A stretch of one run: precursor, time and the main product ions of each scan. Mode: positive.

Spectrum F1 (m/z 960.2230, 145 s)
[
225.1081(51)
268.1184(81)
308.1179(79)
326.1559(51)
339.1851(850)
340.1873(313)
341.1981(409)
342.2022(128)
357.1939(131)
409.2057(70)
420.1860(64)
644.0098(1000)
645.0130(115)
846.3969(53)
]

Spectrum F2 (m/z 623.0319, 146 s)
[
269.9237(40)
289.9297(59)
331.9444(110)
333.9378(42)
351.9516(74)
353.9481(46)
373.9561(36)
393.9632(189)
395.9578(46)
413.9710(131)
415.9653(114)
455.9814(154)
457.9784(49)
475.9881(193)
477.9860(310)
478.9843(40)
540.0038(843)
541.0063(90)
558.0162(277)
623.0316(1000)
]

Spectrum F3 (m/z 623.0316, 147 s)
[
289.9313(47)
290.9154(40)
291.9276(35)
331.9445(108)
351.9504(83)
353.9459(36)
393.9632(193)
395.9592(39)
413.9701(112)
415.9669(96)
455.9840(152)
457.9783(46)
475.9908(189)
477.9859(306)
540.0037(824)
541.0080(114)
558.0139(267)
623.0316(1000)
]

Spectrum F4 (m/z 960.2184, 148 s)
[
308.1430(37)
339.1841(450)
340.1892(197)
341.1524(45)
341.1953(321)
342.2036(65)
343.2049(52)
357.2018(122)
358.1989(56)
409.1970(58)
644.0098(1000)
645.0228(58)
]

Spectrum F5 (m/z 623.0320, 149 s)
[
289.9315(50)
291.9276(37)
331.9429(93)
351.9525(54)
393.9637(159)
413.9717(106)
415.9670(115)
455.9832(144)
457.9782(49)
475.9895(171)
477.9850(325)
478.9838(39)
540.0040(835)
541.0063(74)
558.0143(265)
623.0320(1000)
]

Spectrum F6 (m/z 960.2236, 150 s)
[
142.0650(43)
167.0613(67)
243.1177(68)
268.1200(110)
308.1494(56)
339.1843(487)
340.1902(138)
341.1975(347)
342.2085(42)
357.1929(59)
409.2003(165)
410.2027(123)
420.1813(166)
443.2394(36)
503.2333(40)
644.0123(1000)
645.0137(93)
828.3945(66)
]

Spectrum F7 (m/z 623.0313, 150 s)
[
269.9223(43)
289.9306(61)
290.9144(38)
291.9248(38)
329.9487(39)
331.9449(99)
333.9386(40)
351.9506(81)
353.9476(45)
373.9562(46)
393.9634(214)
413.9707(139)
415.9663(108)
455.9832(158)
457.9758(52)
475.9899(203)
477.9852(321)
478.9863(40)
540.0038(876)
541.0086(88)
558.0141(291)
623.0320(1000)
]

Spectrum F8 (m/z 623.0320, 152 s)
[
289.9305(73)
290.9153(43)
331.9431(96)
351.9518(75)
353.9474(41)
393.9630(160)
413.9713(112)
415.9648(119)
455.9828(177)
457.9774(58)
475.9894(188)
477.9854(343)
478.9865(39)
540.0038(854)
541.0056(90)
558.0140(297)
623.0317(1000)
]

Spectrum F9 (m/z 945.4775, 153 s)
[
74.0293(121)
142.0629(537)
167.0606(177)
179.0624(108)
215.1222(96)
243.1180(568)
268.1160(755)
269.1148(95)
298.1437(143)
308.1196(232)
326.1411(161)
391.1877(203)
409.2010(1000)
410.2056(196)
420.1849(545)
421.1907(155)
503.2294(345)
504.2338(142)
644.0055(104)
651.3149(264)
828.3920(353)
829.3976(225)
]

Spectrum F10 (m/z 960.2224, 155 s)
[
142.0650(85)
243.1140(106)
268.1163(179)
295.1550(50)
298.1475(70)
308.1451(88)
339.1853(685)
340.1867(145)
341.1989(319)
342.2074(89)
357.1992(152)
358.1981(128)
391.1848(87)
409.2011(364)
410.2095(63)
420.1834(149)
421.1882(71)
503.2245(61)
644.0118(1000)
645.0166(208)
651.3230(70)
828.3900(117)
]

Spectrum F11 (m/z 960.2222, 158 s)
[
150.0692(209)
215.1024(78)
243.0983(282)
268.1172(55)
295.1524(115)
298.1368(62)
339.1837(409)
340.1871(111)
341.1984(282)
343.2187(47)
391.1812(54)
409.1985(293)
410.2143(51)
420.1870(887)
421.1864(231)
503.2259(97)
644.0094(1000)
645.0179(144)
704.3713(47)
805.4099(64)
945.4751(197)
946.4734(101)
]

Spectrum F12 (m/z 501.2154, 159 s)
[
150.0689(796)
151.0730(122)
308.1171(470)
309.1210(108)
318.1166(46)
331.1281(61)
340.1328(118)
354.1297(85)
363.1342(63)
420.1562(55)
420.6596(41)
421.6635(46)
433.6670(54)
442.6733(158)
443.1765(78)
451.6821(47)
477.1733(70)
479.2016(125)
479.6978(71)
492.2079(213)
492.7077(145)
501.2153(1000)
]

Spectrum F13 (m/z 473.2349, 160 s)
[
114.0653(260)
120.0559(83)
142.0634(343)
150.0690(1000)
151.0722(91)
167.0614(122)
170.0762(645)
187.1044(83)
215.1006(214)
220.1165(80)
224.0873(108)
243.0995(116)
243.1181(136)
268.1165(459)
269.1196(72)
295.1522(119)
298.1438(177)
356.6976(94)
361.6884(80)
370.6934(68)
391.1909(143)
409.2011(107)
]

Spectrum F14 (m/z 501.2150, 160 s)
[
150.0690(832)
151.0731(77)
280.0999(46)
308.1172(436)
309.1195(91)
318.1177(54)
331.1263(46)
340.1325(118)
354.1309(72)
363.1374(78)
420.6632(62)
421.1371(74)
442.6725(168)
443.1758(69)
451.6779(66)
470.1946(54)
477.1742(86)
479.2014(118)
479.7029(92)
492.2104(157)
492.7108(116)
501.2148(1000)
]

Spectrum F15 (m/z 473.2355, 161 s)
[
114.0652(179)
120.0554(84)
142.0636(275)
150.0689(1000)
151.0721(107)
167.0609(123)
170.0762(596)
171.0792(92)
187.1043(85)
215.1014(185)
224.0865(104)
243.1001(120)
243.1157(105)
268.1156(448)
269.1182(74)
295.1519(167)
298.1421(127)
326.1415(75)
356.6953(115)
370.6927(96)
391.1923(126)
409.2000(132)
]

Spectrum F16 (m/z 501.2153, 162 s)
[
150.0693(864)
151.0728(107)
280.1001(66)
289.1053(56)
308.1170(441)
309.1209(130)
318.1182(53)
331.1244(60)
340.1324(117)
354.1312(64)
420.6590(57)
421.1354(75)
433.6703(59)
442.6731(120)
443.1765(84)
451.6822(56)
477.1743(97)
479.2004(109)
479.7021(75)
492.2090(178)
492.7104(132)
501.2151(1000)
]

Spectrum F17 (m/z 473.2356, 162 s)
[
114.0652(209)
120.0561(110)
142.0632(337)
150.0689(1000)
151.0723(138)
158.0744(83)
167.0610(153)
170.0759(667)
171.0791(80)
187.1040(78)
215.1011(253)
224.0867(122)
243.1005(105)
250.1052(91)
268.1151(449)
295.1546(164)
298.1451(137)
356.6943(104)
370.6934(141)
371.1947(84)
391.1894(154)
409.2008(118)
]

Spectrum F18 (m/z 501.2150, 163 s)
[
150.0691(1000)
151.0719(140)
267.0936(73)
280.0997(89)
308.1182(460)
309.1191(160)
318.1198(64)
331.1302(68)
332.1172(60)
340.1314(104)
354.1309(77)
421.1581(108)
433.6709(59)
442.6748(85)
443.1727(91)
477.1719(80)
479.2006(100)
479.7054(57)
492.2140(135)
492.7104(127)
499.2442(92)
501.2146(788)
]

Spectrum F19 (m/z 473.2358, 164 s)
[
114.0655(186)
142.0636(278)
150.0690(1000)
151.0726(89)
167.0622(181)
168.0640(83)
170.0769(492)
171.0806(101)
179.0573(82)
195.0542(71)
215.1017(258)
224.0849(76)
243.1230(85)
268.1167(435)
295.1530(92)
298.1437(138)
299.1443(81)
356.6963(104)
357.1951(71)
370.6928(91)
391.1927(94)
409.1977(138)
]

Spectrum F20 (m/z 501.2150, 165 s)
[
114.0672(102)
150.0688(1000)
151.0742(95)
274.1293(156)
280.0992(117)
308.1163(396)
309.1112(132)
318.1129(86)
331.1245(74)
340.1335(103)
354.1350(91)
380.1516(75)
421.1365(85)
429.6708(78)
442.6749(79)
451.6801(106)
477.1727(77)
479.6986(80)
492.2112(276)
492.7107(80)
499.2451(251)
501.2146(700)
]

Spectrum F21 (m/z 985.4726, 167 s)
[
501.7301(50)
579.3939(49)
645.0033(47)
813.7296(39)
967.4804(45)
981.5446(68)
985.4720(1000)
]

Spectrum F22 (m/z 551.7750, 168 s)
[
114.0663(323)
120.0540(201)
130.0616(207)
142.0634(651)
150.0693(1000)
151.0729(271)
167.0602(187)
170.0755(722)
187.1011(177)
213.1083(323)
215.1010(376)
231.1184(208)
243.0968(197)
250.1037(270)
268.1165(177)
295.1550(252)
308.1154(170)
321.1451(203)
324.1471(181)
391.1917(382)
400.2014(211)
407.1830(438)
]

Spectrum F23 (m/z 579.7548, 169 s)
[
150.0686(245)
151.0723(64)
271.0947(44)
308.1161(89)
308.1443(32)
331.1256(58)
381.1386(34)
393.1447(45)
421.6701(35)
433.6742(92)
434.1708(71)
434.6740(49)
442.6748(67)
483.2046(91)
483.7038(46)
492.2085(1000)
492.7115(542)
493.2130(186)
493.7135(43)
494.2097(36)
541.2058(29)
579.7537(326)
]

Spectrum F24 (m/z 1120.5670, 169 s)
[
120.0564(70)
150.0694(312)
187.1037(81)
215.1006(236)
231.1177(128)
243.0984(532)
295.1539(76)
308.1501(105)
326.1453(64)
391.1895(82)
400.2011(188)
407.1837(87)
420.1850(1000)
421.1897(265)
425.1972(213)
503.2253(129)
566.2823(120)
683.3522(63)
860.4460(67)
1102.5552(465)
1103.5582(266)
1104.5754(121)
]

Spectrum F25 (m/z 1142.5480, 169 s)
[
645.0388(25)
967.4590(176)
968.4700(74)
1124.5076(34)
1142.5441(1000)
]

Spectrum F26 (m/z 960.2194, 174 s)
[
142.0627(54)
150.0696(166)
209.1133(64)
243.1004(71)
308.1459(45)
326.1618(52)
337.1693(47)
339.1840(750)
340.1948(59)
341.1996(338)
342.1997(98)
343.2142(53)
357.1931(79)
386.1946(130)
420.1839(155)
503.2247(69)
622.0245(71)
644.0107(1000)
645.0209(170)
826.6830(47)
]

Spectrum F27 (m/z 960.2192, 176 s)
[
64.9464(44)
90.9454(47)
150.0678(43)
339.1846(706)
340.1872(145)
341.1962(336)
342.1987(46)
343.2189(77)
345.2133(45)
357.1963(106)
358.1938(63)
420.1890(187)
644.0109(1000)
645.0123(108)
646.0134(56)
686.7134(44)
]

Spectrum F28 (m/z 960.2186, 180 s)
[
158.9396(49)
209.1094(47)
226.9359(82)
326.1619(134)
339.1840(454)
341.1637(51)
341.2001(202)
342.2104(97)
357.1966(76)
358.1931(49)
386.1988(172)
387.2026(61)
420.1864(122)
439.2506(119)
440.2571(49)
644.0081(1000)
645.0095(115)
941.5377(62)
]

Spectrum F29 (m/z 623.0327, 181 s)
[
125.9671(38)
289.9313(56)
290.9149(40)
329.9482(38)
331.9443(98)
351.9511(72)
393.9635(198)
395.9599(36)
413.9691(125)
415.9662(115)
455.9830(159)
457.9790(45)
475.9897(179)
477.9851(321)
478.9819(37)
540.0040(886)
541.0067(100)
558.0142(274)
623.0316(1000)
]

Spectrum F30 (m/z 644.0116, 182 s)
[
372.8977(65)
602.0219(104)
622.0323(51)
644.0084(1000)
]

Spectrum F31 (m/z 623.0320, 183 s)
[
289.9307(76)
290.9124(39)
291.9260(42)
331.9448(103)
333.9373(39)
351.9512(70)
353.9471(37)
393.9642(189)
395.9597(52)
413.9720(136)
415.9662(119)
455.9830(189)
457.9789(56)
475.9897(205)
477.9851(358)
478.9853(37)
540.0040(881)
541.0077(111)
558.0145(307)
623.0323(1000)
]

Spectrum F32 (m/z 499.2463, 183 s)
[
150.0691(556)
151.0721(109)
273.1090(53)
274.1306(503)
275.1354(101)
295.1234(74)
304.1299(130)
316.1438(84)
338.1649(108)
361.1652(64)
365.6663(59)
378.1817(57)
418.6867(74)
419.1925(51)
440.7053(64)
449.7114(53)
450.1978(72)
468.2298(85)
477.2348(119)
490.2409(126)
490.7419(105)
499.2473(1000)
]

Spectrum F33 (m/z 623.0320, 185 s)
[
269.9238(40)
289.9315(53)
291.9276(39)
329.9477(41)
331.9442(98)
351.9518(71)
393.9635(181)
395.9587(38)
413.9707(123)
415.9659(119)
455.9825(155)
457.9774(58)
475.9891(175)
477.9858(311)
478.9845(36)
540.0040(885)
541.0060(105)
558.0146(261)
623.0320(1000)
]

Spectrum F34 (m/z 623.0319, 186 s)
[
287.9340(41)
289.9301(51)
290.9150(38)
291.9278(39)
331.9445(102)
333.9400(36)
351.9503(76)
353.9479(36)
393.9639(216)
413.9695(114)
415.9661(127)
455.9832(159)
457.9793(56)
475.9893(181)
477.9857(319)
540.0039(878)
541.0062(88)
558.0152(311)
623.0319(1000)
]

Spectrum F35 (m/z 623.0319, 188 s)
[
269.9242(36)
289.9294(49)
331.9433(92)
351.9512(74)
353.9469(43)
393.9632(184)
395.9586(39)
413.9689(110)
415.9646(106)
455.9825(170)
457.9775(53)
475.9893(191)
477.9849(307)
540.0035(888)
541.0064(91)
558.0156(285)
623.0317(1000)
]

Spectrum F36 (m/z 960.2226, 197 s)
[
339.1844(771)
340.1846(195)
341.1961(326)
342.2030(104)
343.2149(60)
357.2003(120)
644.0116(1000)
645.0197(113)
646.0223(47)
]

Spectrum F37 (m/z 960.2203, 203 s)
[
326.1697(51)
339.1832(954)
340.1827(126)
341.1968(228)
342.1944(60)
343.2112(63)
420.1772(57)
622.0240(57)
643.9196(66)
644.0093(1000)
645.0129(154)
]

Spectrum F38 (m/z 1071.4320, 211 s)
[
170.0966(116)
215.1024(130)
242.0994(83)
243.1010(213)
268.1172(476)
269.1200(68)
271.1535(107)
298.1419(111)
326.1448(132)
354.1997(92)
372.2033(92)
419.2223(130)
437.2337(1000)
438.2346(126)
455.2414(97)
498.1001(284)
499.1036(136)
500.0967(149)
581.1376(96)
697.3581(142)
952.3537(164)
955.3515(71)
]

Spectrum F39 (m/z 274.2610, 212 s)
[
70.0329(18)
84.9295(32)
88.0458(117)
99.9601(26)
102.0628(32)
105.0462(17)
106.0586(52)
114.8898(20)
117.9704(18)
135.0930(20)
152.9211(19)
158.9063(40)
170.9061(21)
176.9159(18)
194.9183(26)
210.9369(17)
220.8947(22)
230.2315(22)
233.1170(19)
256.2485(136)
257.2526(44)
274.2613(1000)
]

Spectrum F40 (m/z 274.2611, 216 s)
[
70.0348(23)
71.0562(21)
76.9391(21)
84.9296(33)
88.0474(86)
99.9600(19)
102.0631(51)
106.0606(45)
136.9858(19)
158.9058(35)
187.0527(20)
188.8985(23)
192.9206(20)
202.9261(22)
210.9354(24)
230.2324(23)
231.2363(19)
234.9382(21)
250.9235(39)
256.2508(281)
257.2527(30)
274.2612(1000)
]

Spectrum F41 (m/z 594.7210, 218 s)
[
227.9831(278)
229.9838(122)
280.1016(112)
305.1326(62)
308.1559(52)
337.1394(216)
352.0458(72)
354.0396(69)
407.1026(50)
435.1147(55)
456.1304(51)
457.1327(49)
505.1734(55)
505.6596(49)
506.1689(128)
508.1632(60)
514.1724(696)
514.6728(328)
515.1713(1000)
515.6743(518)
516.1649(63)
594.7167(255)
]

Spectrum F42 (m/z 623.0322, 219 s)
[
287.9374(35)
289.9316(67)
290.9166(42)
291.9279(34)
331.9447(85)
333.9397(38)
351.9497(69)
353.9466(37)
393.9637(187)
395.9592(37)
413.9705(122)
415.9657(100)
455.9832(173)
457.9789(59)
475.9897(207)
477.9854(319)
478.9839(35)
540.0039(899)
541.0067(79)
558.0146(278)
559.0176(37)
623.0311(1000)
]

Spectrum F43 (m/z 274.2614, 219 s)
[
70.0328(41)
84.9295(31)
88.0469(54)
100.0462(22)
102.0634(91)
106.0590(139)
130.9771(37)
158.9086(41)
164.8981(23)
176.9224(52)
184.9684(28)
192.8900(22)
192.9209(24)
196.9200(22)
212.2189(29)
226.9468(24)
230.2314(79)
232.9106(22)
233.9388(29)
256.2475(220)
257.2523(40)
274.2620(1000)
]

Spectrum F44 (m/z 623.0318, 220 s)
[
289.9313(56)
331.9447(82)
351.9527(78)
353.9485(49)
391.9691(44)
393.9643(169)
413.9712(126)
415.9664(114)
455.9820(179)
457.9797(53)
475.9885(165)
477.9846(318)
478.9851(42)
540.0035(840)
541.0065(85)
558.0153(280)
623.0312(1000)
]

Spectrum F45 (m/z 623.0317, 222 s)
[
125.9672(35)
289.9297(58)
290.9151(36)
331.9445(86)
351.9515(65)
353.9475(41)
393.9625(193)
413.9703(100)
415.9657(94)
455.9816(142)
457.9812(41)
475.9903(187)
477.9854(322)
540.0037(803)
541.0061(90)
558.0162(245)
623.0310(1000)
]

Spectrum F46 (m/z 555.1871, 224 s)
[
170.0973(67)
227.9859(533)
229.9844(504)
281.1113(80)
294.1177(116)
303.1220(80)
354.1495(158)
368.1469(123)
377.1523(205)
386.0318(260)
388.0298(272)
449.1646(81)
505.2041(99)
532.1716(101)
532.6780(77)
533.1724(113)
543.2230(118)
545.1830(159)
545.6842(73)
546.1815(191)
546.6838(135)
555.1874(1000)
]

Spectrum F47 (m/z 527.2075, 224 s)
[
120.0553(175)
142.0992(490)
167.0603(252)
170.0761(1000)
170.0962(613)
187.1040(131)
215.1012(328)
220.1178(132)
224.0870(176)
227.9865(763)
229.9836(776)
243.0991(140)
268.1155(760)
271.1521(172)
298.1436(204)
370.7111(157)
373.0677(118)
375.7067(188)
384.7086(259)
385.2083(221)
419.2218(282)
437.2367(189)
]

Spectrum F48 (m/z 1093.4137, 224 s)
[
533.1763(15)
546.1858(13)
554.1912(49)
554.6896(41)
555.1890(133)
555.6848(61)
556.1879(23)
563.1922(13)
563.6940(13)
564.1919(20)
738.2232(10)
1047.3907(18)
1048.3949(13)
1049.3864(19)
1050.3927(17)
1073.3973(17)
1074.4030(15)
1075.3999(17)
1076.3992(13)
1091.4141(943)
1093.4137(1000)
]

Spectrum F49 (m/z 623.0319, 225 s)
[
289.9306(47)
331.9441(84)
351.9534(66)
393.9638(143)
413.9717(104)
415.9658(94)
455.9834(149)
457.9800(44)
475.9893(177)
477.9854(292)
478.9810(40)
540.0037(776)
541.0061(76)
558.0151(205)
623.0320(1000)
]

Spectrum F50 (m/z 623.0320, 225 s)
[
269.9246(45)
289.9301(65)
291.9253(47)
311.9385(37)
329.9489(40)
331.9450(105)
351.9516(74)
353.9500(45)
373.9577(53)
393.9632(170)
395.9603(45)
413.9716(136)
415.9666(111)
455.9832(171)
457.9797(48)
475.9897(214)
477.9854(314)
478.9877(49)
540.0044(867)
541.0074(98)
558.0156(297)
623.0318(1000)
]

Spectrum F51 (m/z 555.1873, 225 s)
[
227.9858(652)
229.9844(617)
272.1015(89)
294.1198(180)
332.1351(105)
345.1425(128)
354.1502(206)
365.1445(107)
368.1486(128)
377.1529(205)
377.6521(85)
386.0312(308)
388.0286(256)
403.6639(94)
449.1654(106)
495.6530(112)
524.1696(106)
533.1727(140)
545.1783(189)
546.1819(251)
546.6881(104)
555.1878(1000)
]

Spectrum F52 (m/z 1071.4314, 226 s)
[
120.0558(121)
187.1046(157)
215.1003(400)
227.9879(162)
229.9845(165)
243.0988(736)
244.0999(125)
268.1161(313)
271.1538(172)
326.1400(121)
437.2343(371)
438.2378(132)
498.0988(1000)
499.1027(308)
500.0975(867)
501.1019(204)
581.1349(117)
882.3030(111)
1051.4174(157)
1052.4188(169)
1053.4259(205)
1054.4197(124)
]

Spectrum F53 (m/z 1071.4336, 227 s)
[
170.0992(112)
215.1013(313)
227.9859(166)
229.9860(160)
243.0988(1000)
244.1003(110)
268.1146(312)
271.1520(169)
298.1450(92)
375.0653(85)
419.2233(162)
437.2346(547)
438.2346(108)
498.1020(823)
499.1013(277)
500.0971(939)
501.1010(227)
581.1371(90)
882.3179(96)
1051.4238(196)
1053.4313(212)
1054.4232(149)
]

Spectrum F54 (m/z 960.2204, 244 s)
[
90.9466(65)
339.1830(441)
340.1822(129)
341.2032(131)
357.1966(78)
598.3297(54)
644.0133(1000)
645.0239(113)
646.0367(52)
]

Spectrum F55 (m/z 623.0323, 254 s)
[
269.9249(38)
289.9315(64)
290.9140(40)
331.9449(92)
351.9517(77)
393.9647(179)
413.9698(116)
415.9664(128)
455.9827(166)
457.9788(53)
475.9897(202)
477.9852(329)
478.9876(36)
540.0036(822)
541.0067(90)
558.0156(262)
559.0173(40)
623.0315(1000)
]

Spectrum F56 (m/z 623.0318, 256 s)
[
125.9663(38)
287.9353(41)
289.9305(55)
331.9429(95)
351.9494(76)
393.9644(165)
395.9605(38)
413.9711(117)
415.9673(119)
455.9835(178)
457.9751(48)
475.9896(209)
477.9859(337)
478.9823(37)
540.0038(871)
541.0082(117)
558.0154(277)
559.0220(37)
623.0319(1000)
]

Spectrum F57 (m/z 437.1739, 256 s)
[
337.1056(181)
338.1068(43)
343.1242(46)
351.0592(37)
353.0742(52)
353.1566(63)
355.1154(177)
356.1190(55)
373.1264(156)
391.1406(1000)
392.1421(155)
393.1330(92)
407.1115(250)
408.1113(48)
409.1509(796)
410.1544(199)
411.1541(45)
412.1192(131)
414.1457(44)
430.1286(220)
432.1655(149)
433.1723(63)
]

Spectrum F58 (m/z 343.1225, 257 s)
[
84.9301(80)
91.0254(106)
136.8967(51)
343.1201(1000)
]

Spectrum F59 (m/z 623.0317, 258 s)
[
269.9245(40)
287.9362(39)
289.9306(65)
331.9455(115)
351.9518(81)
353.9445(38)
393.9640(210)
395.9586(39)
413.9705(120)
415.9662(113)
455.9822(197)
457.9800(59)
475.9893(213)
477.9849(370)
478.9861(43)
540.0035(898)
541.0071(110)
558.0150(296)
623.0327(1000)
]

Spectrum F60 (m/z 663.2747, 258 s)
[
343.1225(1000)
344.1256(119)
345.1192(68)
361.1314(43)
362.1279(14)
536.0982(11)
622.0341(24)
659.3191(13)
663.2772(133)
]

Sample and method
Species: Cyanobacteria
MS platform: maXis
Sample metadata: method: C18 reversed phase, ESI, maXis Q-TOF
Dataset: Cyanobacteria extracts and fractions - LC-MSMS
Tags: Cyanobacteria
